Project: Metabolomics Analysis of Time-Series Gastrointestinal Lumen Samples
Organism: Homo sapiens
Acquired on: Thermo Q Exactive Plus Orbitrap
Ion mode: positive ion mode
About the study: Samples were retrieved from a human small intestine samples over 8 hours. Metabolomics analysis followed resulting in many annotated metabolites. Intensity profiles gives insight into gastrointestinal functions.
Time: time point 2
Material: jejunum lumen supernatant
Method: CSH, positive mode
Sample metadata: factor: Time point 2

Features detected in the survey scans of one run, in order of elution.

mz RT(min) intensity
198.1341 8.36 8.5e4
198.1775 8.36 2.9e5
140.0686 8.36 1.2e5
157.9906 8.36 9.2e4
223.2173 8.36 8.9e4
196.1601 8.37 1.9e5
214.0617 8.37 1.3e5
339.3463 8.37 9.8e4
157.0841 8.37 9.7e4
197.1682 8.38 1.3e5
214.0543 8.38 9.0e4
200.9528 8.38 8.2e4
805.5523 8.39 1.1e5
218.1521 8.39 1.1e5
160.0149 8.39 1.1e5
239.1495 8.39 9.9e4
702.8079 8.39 9.2e4
397.3800 8.40 1.4e5
481.2552 8.40 8.7e4
215.1058 8.40 1.3e5
278.2490 8.40 7.4e4
214.1129 8.41 1.9e5
617.5497 8.41 1.4e5
534.4534 8.41 9.4e4
592.8331 8.41 8.5e4
214.0645 8.42 1.6e5
478.8451 8.42 1.4e5
178.1344 8.42 1.4e5
847.2954 8.42 1.1e5
846.2951 8.44 1.3e5
132.1388 8.44 1.1e5
157.9919 8.44 8.7e4
213.2286 8.44 1.9e5
214.9575 8.44 1.9e5
705.5452 8.44 7.4e4
214.1211 8.45 1.0e5
689.5718 8.46 2.8e5
158.0199 8.46 1.2e5
449.1555 8.46 1.2e5
684.6162 8.46 2.1e5
692.8372 8.46 1.2e5
422.3278 8.46 1.1e5
264.9297 8.46 9.6e4
450.3423 8.46 9.3e4
228.1970 8.48 8.2e4
158.0642 8.49 8.8e4
336.2309 8.49 8.3e4
338.2676 8.49 8.1e4
196.1810 8.50 1.8e5
159.0271 8.50 1.6e5
378.2991 8.50 1.4e5
198.1969 8.50 1.3e5
198.2365 8.50 8.9e4
214.1168 8.50 1.7e5
399.3956 8.50 1.1e5
241.2229 8.50 9.6e4
885.7180 8.50 9.5e4
480.8424 8.50 9.4e4
166.0981 8.50 7.9e4
209.2019 8.51 1.6e5
776.8142 8.51 9.0e4
149.0602 8.51 7.6e4
155.1548 8.52 8.4e4
196.2197 8.54 1.1e5
354.8957 8.55 1.4e5
142.0043 8.56 3.8e5
209.2019 8.56 1.3e5
352.2472 8.56 1.2e5
215.0368 8.56 8.8e4
140.9976 8.56 1.2e5
160.0318 8.56 9.8e4
337.2549 8.57 9.3e4
214.0556 8.58 1.1e5
215.1513 8.58 8.7e4
131.1565 8.58 8.2e4
215.1057 8.59 1.2e5
287.1798 8.59 7.5e4
196.1804 8.60 1.8e5
398.8987 8.60 1.2e5
144.9827 8.60 8.4e4
734.8253 8.61 1.0e5
186.0543 8.62 8.1e4
534.4532 8.62 8.0e4
341.3176 8.62 1.4e5
198.9574 8.63 8.8e4
264.9295 8.63 8.3e4
186.1859 8.63 7.6e4
214.1095 8.64 2.8e5
142.9967 8.64 2.6e5
213.2287 8.64 1.7e5
214.9573 8.64 1.5e5
199.1836 8.64 8.5e4
152.1439 8.65 8.8e4
346.8821 8.65 1.5e5
158.0199 8.65 1.2e5
227.9561 8.65 1.0e5
566.8901 8.66 1.2e5
214.9540 8.67 1.2e5
297.2630 8.68 1.6e5
214.1235 8.68 7.7e4
214.0678 8.69 2.8e5
350.2553 8.69 1.8e5
342.8697 8.69 1.5e5
214.0615 8.69 1.4e5
718.8531 8.69 1.1e5
588.8213 8.69 9.7e4
379.9178 8.69 8.5e4
268.2279 8.69 9.5e4
213.1918 8.69 9.0e4
167.0345 8.71 9.4e4
196.2214 8.72 1.1e5
592.8333 8.72 1.0e5
381.2994 8.72 8.8e4
186.0540 8.72 8.6e4
234.1159 8.72 8.1e4
214.0300 8.74 4.9e5
196.1600 8.74 1.7e5
231.1036 8.74 8.2e4
149.0603 8.74 7.9e4
122.0969 8.75 1.1e5
239.1495 8.75 8.5e4
158.0198 8.76 9.9e4
734.8251 8.77 9.9e4
161.0074 8.77 8.7e4
198.1774 8.78 2.9e5
215.1054 8.79 1.0e5
158.0642 8.79 9.0e4
214.1140 8.79 2.1e5
196.1809 8.79 1.7e5
214.0645 8.79 1.5e5
157.9915 8.81 8.0e4
186.0450 8.81 8.0e4
378.2992 8.82 1.5e5
456.8577 8.82 1.1e5
548.8303 8.82 9.1e4
534.4533 8.82 8.6e4
264.9296 8.83 8.1e4
159.0271 8.85 1.5e5
142.1596 8.85 1.2e5
140.9977 8.85 1.0e5
492.8858 8.87 8.9e4
198.1963 8.88 1.3e5
158.0199 8.88 1.1e5
218.1523 8.89 9.5e4
161.0075 8.90 9.3e4
304.2622 8.91 1.7e5
213.2287 8.91 1.6e5
227.9560 8.91 1.1e5
921.3152 8.91 9.9e4
626.3507 8.92 1.5e5
281.2681 8.92 1.4e5
198.1964 8.92 1.3e5
152.9477 8.92 1.0e5
178.1234 8.92 9.2e4
214.1224 8.92 1.4e5
128.9540 8.92 9.8e4
170.0276 8.92 8.7e4
187.0623 8.93 3.8e5
198.2366 8.93 8.7e4
401.3752 8.94 8.1e4
178.1345 8.95 1.2e5
159.0272 8.97 1.2e5
213.2287 8.98 1.8e5
214.9570 8.98 1.8e5
339.3465 8.98 9.9e4
718.8546 8.98 8.3e4
144.9828 8.98 8.2e4
198.1775 8.98 2.8e5
214.0610 8.98 1.1e5
220.1684 8.98 9.7e4
200.9529 8.98 9.5e4
310.2386 8.98 9.4e4
344.8672 8.98 8.5e4
760.8243 9.00 7.4e4
533.5286 9.01 3.3e5
140.9975 9.01 1.2e5
257.1691 9.01 9.1e4
218.0852 9.02 1.6e5
717.6030 9.02 1.6e5
352.2472 9.02 1.4e5
854.8307 9.02 8.5e4
138.0919 9.03 9.4e4
682.8083 9.03 8.0e4
214.1440 9.04 3.3e5
478.8453 9.04 1.5e5
712.6468 9.04 1.3e5
186.1860 9.04 8.5e4
283.2833 9.05 8.7e4
198.1344 9.05 8.1e4
215.1058 9.06 1.2e5
158.0198 9.07 1.2e5
218.1522 9.07 1.2e5
186.0545 9.07 8.3e4
456.8578 9.07 1.1e5
196.2223 9.07 9.5e4
217.0988 9.07 8.9e4
158.0354 9.08 1.2e5
360.3249 9.08 1.0e5
142.9967 9.09 2.4e5
312.2545 9.09 9.4e4
